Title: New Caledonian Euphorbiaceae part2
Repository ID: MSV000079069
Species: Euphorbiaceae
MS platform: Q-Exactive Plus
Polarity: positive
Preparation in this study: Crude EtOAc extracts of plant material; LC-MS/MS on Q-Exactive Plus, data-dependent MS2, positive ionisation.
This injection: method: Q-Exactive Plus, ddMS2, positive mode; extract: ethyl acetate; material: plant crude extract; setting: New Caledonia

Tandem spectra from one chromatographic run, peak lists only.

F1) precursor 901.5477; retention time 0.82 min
strong (>30%): 545.218
medium (5-30%): 605.240 574.216 573.213 555.203 546.222 535.234 529.223 518.229 517.224 499.213 473.192
weak (<5%): 606.248 577.244 564.233 563.228 562.219 561.212 530.226 527.208 516.216 501.234 500.210 490.235 489.230 471.220 83.086 69.071

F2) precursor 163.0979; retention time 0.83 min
strong (>30%): 163.098 122.071 81.045 54.035
medium (5-30%): 140.082 136.087 123.079 121.064 95.061
weak (<5%): 146.071 123.092 122.048 121.076 120.056 113.964 112.967 110.072 109.076 107.086 107.060 98.072 97.076 93.045 82.053 80.037 68.050 56.050 55.038

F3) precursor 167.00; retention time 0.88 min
strong (>30%): 157.011 142.967 134.920 79.022
medium (5-30%): 152.930 150.951 143.967 141.016 139.000 134.956 124.990 123.992 120.081 116.909 115.984 115.964 114.986 90.948 88.953 78.014 72.938 71.930 62.991 62.019 61.011
weak (<5%): 149.023 102.948 83.930

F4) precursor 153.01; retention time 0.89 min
strong (>30%): 123.008 111.969 109.011 101.014 79.022
medium (5-30%): 150.951 148.977 141.016 137.928 132.014 130.966 129.979 125.060 122.941 118.016 114.003 110.019 90.948 88.953 72.938 71.930 70.942 63.007 61.011
weak (<5%): 139.000 134.956 111.044 107.960

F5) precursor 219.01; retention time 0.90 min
strong (>30%): 192.962 159.007 157.011 150.951 134.956
medium (5-30%): 219.009 201.000 196.957 178.946 174.951 168.962 158.014 152.967 140.996 79.022 63.007 61.011
weak (<5%): 158.953 139.000 133.959 132.960 118.943 109.024 108.090 89.940 71.929 62.019 62.015

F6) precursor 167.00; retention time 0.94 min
strong (>30%): 157.011 142.967 134.920 79.022 61.011
medium (5-30%): 152.930 150.952 143.967 141.016 139.000 120.081 116.909 90.948 88.953 78.014 71.930 62.991
weak (<5%): 149.024 132.924 124.990 123.006 115.964 109.065 107.086 97.008 89.940 72.938 62.019

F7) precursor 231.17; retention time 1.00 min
strong (>30%): 114.092
medium (5-30%): 214.144 213.160 131.118 85.980
weak (<5%): 115.095 101.060 96.081 83.050 72.081 69.070 61.011 55.055

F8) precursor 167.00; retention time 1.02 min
strong (>30%): 157.011 142.967 134.920
medium (5-30%): 152.930 143.967 141.016 139.000 120.081 116.909 90.948 88.953 79.022 78.014 72.938 71.930 64.066 61.011
weak (<5%): 149.023 135.044 123.005 121.101 109.065 107.086 102.948 93.070 83.930 64.070 62.990

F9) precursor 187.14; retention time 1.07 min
strong (>30%): 114.092
medium (5-30%): 163.940 142.950 128.951 105.935 88.022 79.022 55.935
weak (<5%): 181.950 150.951 146.961 135.946 131.118 123.945 118.943 115.095 113.964 90.948 74.953 73.945 65.939 61.011 57.034

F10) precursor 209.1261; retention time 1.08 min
strong (>30%): 209.126 203.938 185.928
medium (5-30%): 186.965 186.928 185.963 184.970 167.954 134.920 81.070 61.011
weak (<5%): 174.984 168.915 152.931 149.059 145.068 95.050 79.917 79.022 71.930 70.062 62.019

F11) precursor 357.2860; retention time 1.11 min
strong (>30%): 357.286 340.259 244.202 227.175 131.118 114.092
medium (5-30%): 339.275 322.249 226.191 209.165 113.107 96.081
weak (<5%): 341.262 245.205 228.179 228.159 210.149 115.095 79.055 69.070

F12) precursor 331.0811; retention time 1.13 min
strong (>30%): 313.070 281.044
medium (5-30%): 298.047 295.060 285.075 282.050 281.073 253.049 137.060
weak (<5%): 270.050 267.065 242.210

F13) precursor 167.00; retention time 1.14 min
strong (>30%): 157.011 142.967 134.920
medium (5-30%): 152.930 149.024 143.967 141.016 139.000 120.081 116.909 90.948 88.953 79.022 78.014 72.937 61.011
weak (<5%): 150.951 149.096 125.107 125.082 123.006 121.101 115.964 107.086 93.070 79.055 71.930 62.991

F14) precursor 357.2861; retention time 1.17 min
strong (>30%): 357.287 340.259 244.202 227.175 114.091
medium (5-30%): 339.275 322.247 243.169 228.180 209.165 131.118 96.081 61.011
weak (<5%): 258.901

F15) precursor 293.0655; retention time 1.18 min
strong (>30%): 275.055 263.055 247.060 221.044 219.065 215.034 205.050 195.029 193.050 187.039 159.044 85.029
medium (5-30%): 293.065 260.031 243.028 233.044 232.037 229.049 217.049 216.041 209.044 204.042 191.070 191.034 179.034 177.054 177.019 176.047

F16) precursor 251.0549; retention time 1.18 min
strong (>30%): 233.044 219.029 205.049 177.055
medium (5-30%): 206.053 191.034 190.026 175.039 173.023 147.044 119.049
weak (<5%): 251.054 234.048 233.125 223.060 220.032 218.021 201.018 192.040 181.050 179.033 178.058 164.047 163.039 162.031 161.060 149.060 145.028

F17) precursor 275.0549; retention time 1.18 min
strong (>30%): 275.055 260.031 247.060 233.044 232.036 219.065 215.034 205.049 187.039 159.044
medium (5-30%): 261.035 257.044 243.028 229.049 218.021 216.041 207.029 204.042 201.055 199.039 191.070 179.034 177.054 176.047 171.044 131.049 102.092 55.019

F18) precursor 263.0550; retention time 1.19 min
strong (>30%): 245.044 195.029 175.039
medium (5-30%): 263.055 248.031 235.060 230.021 227.034 220.037 217.050 207.065 203.034 202.026 199.039 196.032 193.050 192.041 189.055 180.005 179.070 174.031 161.060 159.044 153.055 147.044 119.049 55.019
weak (<5%): 79.022

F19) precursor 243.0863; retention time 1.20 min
strong (>30%): 181.049 155.070 140.047
medium (5-30%): 225.076 207.065 197.081 195.065 193.050 180.042 179.070 165.055 147.044 137.060 135.044 133.029 123.044 114.092 109.065 107.049 95.050 91.055 84.960 61.029
weak (<5%): 182.053 163.039 156.074 141.050 119.049

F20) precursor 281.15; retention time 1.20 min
strong (>30%): 281.147
medium (5-30%): 197.044 175.039 153.100
weak (<5%): 263.055 254.008 245.044 235.060 221.044 219.064 217.049 207.065 205.049 193.049 179.071 179.034 154.103 153.054 147.044

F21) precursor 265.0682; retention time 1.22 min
strong (>30%): 142.950
medium (5-30%): 207.759 204.950 194.038 192.962 186.941 79.022 61.011

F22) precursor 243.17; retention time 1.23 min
strong (>30%): 114.092 85.065
medium (5-30%): 181.049 155.070 140.047 131.118 113.060
weak (<5%): 243.170 225.159 208.133 207.065 195.065 193.050 180.042 179.070 165.054 137.060 133.028 123.044 115.095 96.081 95.049 84.960 61.029

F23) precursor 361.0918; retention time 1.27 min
strong (>30%): 343.081 311.055 283.060
medium (5-30%): 312.059 293.044 282.051 281.044 265.049 255.065 237.054 167.070
weak (<5%): 344.084 329.063 328.057 325.070 315.085 310.048 300.061 297.039 296.033 284.063 279.028 269.044 268.036 251.035 227.070 207.029 179.034

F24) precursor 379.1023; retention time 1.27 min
strong (>30%): 343.081 311.055 283.061 167.070 154.062
medium (5-30%): 331.081 312.060 303.051 299.053 282.055 281.046 271.059 265.050 255.066 241.734 207.029 179.033 167.033 155.066 139.039
weak (<5%): 98.068 53.078

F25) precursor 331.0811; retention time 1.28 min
strong (>30%): 313.070 281.044
medium (5-30%): 314.074 298.046 295.060 285.076 282.049 267.065 253.049
weak (<5%): 299.053 284.067 280.037 271.057 270.052 137.060 114.092

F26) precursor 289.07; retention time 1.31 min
strong (>30%): 163.039 139.039 123.044
medium (5-30%): 245.044 205.050 187.039 151.039
weak (<5%): 289.070 243.066 225.055 197.060 177.054 164.042 159.044 145.029 135.044 124.051 124.048 111.008 95.050 83.013 68.998 64.026 64.023

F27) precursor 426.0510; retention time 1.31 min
strong (>30%): 343.998 246.992 237.956 223.976
medium (5-30%): 316.000 314.996 265.003 247.994 241.987 194.974 64.040 64.036
weak (<5%): 401.798 345.001 334.011 245.986 230.238 229.052 222.968 221.961 205.966 163.039

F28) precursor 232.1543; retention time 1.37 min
strong (>30%): 114.092
medium (5-30%): 214.144 132.102 55.055
weak (<5%): 215.147 115.095 115.076 101.060 97.065 96.081 83.050 69.070

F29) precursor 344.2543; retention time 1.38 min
strong (>30%): 227.175 114.091
medium (5-30%): 327.226 326.243 244.202 228.159 131.118 96.081 89.060
weak (<5%): 228.179 226.190 214.144 195.149 133.086 115.095 101.060 69.070

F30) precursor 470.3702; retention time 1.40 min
strong (>30%): 470.370 357.286 340.259 322.249 244.202 227.175 209.165 114.092
medium (5-30%): 453.343 452.358 358.288 339.275 228.179 228.160 226.191 131.118 113.107 96.081
weak (<5%): 454.344 435.333 341.260 323.251 245.206 210.169 210.149 208.181 115.095 69.071

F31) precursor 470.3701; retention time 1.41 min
strong (>30%): 357.286 340.258 244.202 227.175 209.165 114.092
medium (5-30%): 470.370 454.347 453.346 452.360 358.289 341.263 339.275 323.253 322.248 245.205 228.179 228.159 226.191 210.168 131.118 115.095 113.108 96.081
weak (<5%): 436.335 435.334 210.149 69.070

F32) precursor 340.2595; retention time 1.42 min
strong (>30%): 340.259 227.175 209.165 114.092 113.108 96.081
medium (5-30%): 322.249 228.159 226.191 210.168 69.070
weak (<5%): 323.254 228.179 226.894 210.149 208.182 150.951 134.956 132.102 115.095 115.076 97.084 97.065 79.055 79.022

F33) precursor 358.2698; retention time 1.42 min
strong (>30%): 228.159 227.175 114.092
medium (5-30%): 358.270 341.243 340.259 245.186 209.165 132.102 131.118 96.081
weak (<5%): 342.247 322.248 229.163 210.112 115.095 115.075 114.055 113.107 100.076 97.065 69.070 65.075

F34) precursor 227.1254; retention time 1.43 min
strong (>30%): 227.125 167.070
medium (5-30%): 177.055 167.003 114.091
weak (<5%): 209.165 209.082 208.945 203.939 181.086 178.062 168.074 165.006 159.044 149.060 142.951 139.009 137.060 131.049 130.915 121.065 113.108 107.050 96.081 93.070 61.011

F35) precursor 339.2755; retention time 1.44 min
strong (>30%): 339.275 114.091
medium (5-30%): 227.175 209.165 96.081
weak (<5%): 322.249 226.192 203.033 163.040 152.964 143.133 131.118 113.108 79.054 69.070 61.011

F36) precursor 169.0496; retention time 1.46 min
strong (>30%): 141.055 109.029
medium (5-30%): 169.050 159.007 155.034 134.920 127.040 126.031 124.112 81.034 79.022 61.011
weak (<5%): 153.894 152.930 151.050 150.951 142.058 126.128 123.044 116.909 111.044 110.032 95.050 90.948 81.070 72.938 71.930 62.019

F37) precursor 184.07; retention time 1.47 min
strong (>30%): 154.062 153.055 125.060
medium (5-30%): 170.057 169.049 110.037
weak (<5%): 184.073 155.070 141.055 139.039 127.039 123.044 111.044 109.029 99.044 75.045

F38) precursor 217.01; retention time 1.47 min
strong (>30%): 157.011
medium (5-30%): 143.070 139.000 125.060 97.065 69.070 61.011
weak (<5%): 199.004 174.985 115.075 79.055 79.022 73.065 57.034

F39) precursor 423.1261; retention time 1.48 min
strong (>30%): 423.126
medium (5-30%): 323.086 64.948

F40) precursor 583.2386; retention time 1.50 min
strong (>30%): 183.065
medium (5-30%): 249.112 219.102 187.076 167.070 123.044 85.029
weak (<5%): 509.725 314.841 194.060 95.946 71.050

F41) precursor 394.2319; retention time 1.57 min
strong (>30%): 394.231
medium (5-30%): 266.184
weak (<5%): 377.203 376.221 274.029 273.029 267.188 147.044

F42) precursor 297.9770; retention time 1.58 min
strong (>30%): 181.049
medium (5-30%): 238.964 153.018 81.034
weak (<5%): 273.977 271.996 259.961 256.974 255.966 241.987 241.949 236.983 229.987 226.963 225.992 214.964 182.053 151.039 109.029 55.935

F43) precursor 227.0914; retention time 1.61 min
strong (>30%): 181.049 155.070 140.047 73.029
medium (5-30%): 209.081 182.052 167.071 167.003 123.044
weak (<5%): 203.938 181.084 179.070 171.066 166.007 165.007 153.054 149.061 142.950 141.050 139.009 121.065 114.092 95.050 55.019

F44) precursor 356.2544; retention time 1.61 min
strong (>30%): 114.092
medium (5-30%): 244.202 227.175 208.133 190.123 131.118 113.060 96.081 85.065
weak (<5%): 338.243 228.159 226.191 207.149 166.123 115.095 115.075 113.107 69.070

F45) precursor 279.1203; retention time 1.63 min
strong (>30%): 279.120 153.018 149.023 61.011
medium (5-30%): 236.931 219.056 204.076 173.134 102.972 62.019

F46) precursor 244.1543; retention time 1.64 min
strong (>30%): 114.092 113.060 85.065
medium (5-30%): 132.102
weak (<5%): 185.006 184.970 166.995 115.095 115.076 114.063 86.069 69.070

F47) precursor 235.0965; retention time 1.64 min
strong (>30%): 235.096 217.087 187.075 175.075 173.060 157.065 145.065
medium (5-30%): 207.101 202.062 190.062 189.091 185.060 179.107 174.977 159.080 147.081 135.081 129.070 119.086 114.092 57.071
weak (<5%): 211.941 98.888 98.061

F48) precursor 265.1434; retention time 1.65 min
strong (>30%): 187.112 175.112 175.075 165.091 161.096 159.117 159.081 147.080 135.080 121.065 119.086 105.070 95.050
medium (5-30%): 211.112 201.127 183.117 173.132 173.096 145.101 142.950 131.086 123.081 121.029 111.044 109.065 95.086 93.070 69.034

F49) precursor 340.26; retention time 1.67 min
strong (>30%): 340.259 322.248 227.175 209.165 114.091 113.108 96.081
medium (5-30%): 228.159 226.191 69.070
weak (<5%): 228.178 227.197 226.893 224.896 210.168 210.150 208.181 178.947 150.952 132.102 115.095 115.076 97.065 79.055

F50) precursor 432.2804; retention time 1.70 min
strong (>30%): 133.086 89.060
medium (5-30%): 64.000 63.996
weak (<5%): 283.217 229.204 219.854 197.847 153.018 116.053 87.044

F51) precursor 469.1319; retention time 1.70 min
strong (>30%): 469.131 317.084
medium (5-30%): 337.089 318.087 229.068 185.042 175.037 153.018
weak (<5%): 437.105 282.750 279.096 260.257 198.971 161.822 160.167 155.070 126.911 123.044 73.029
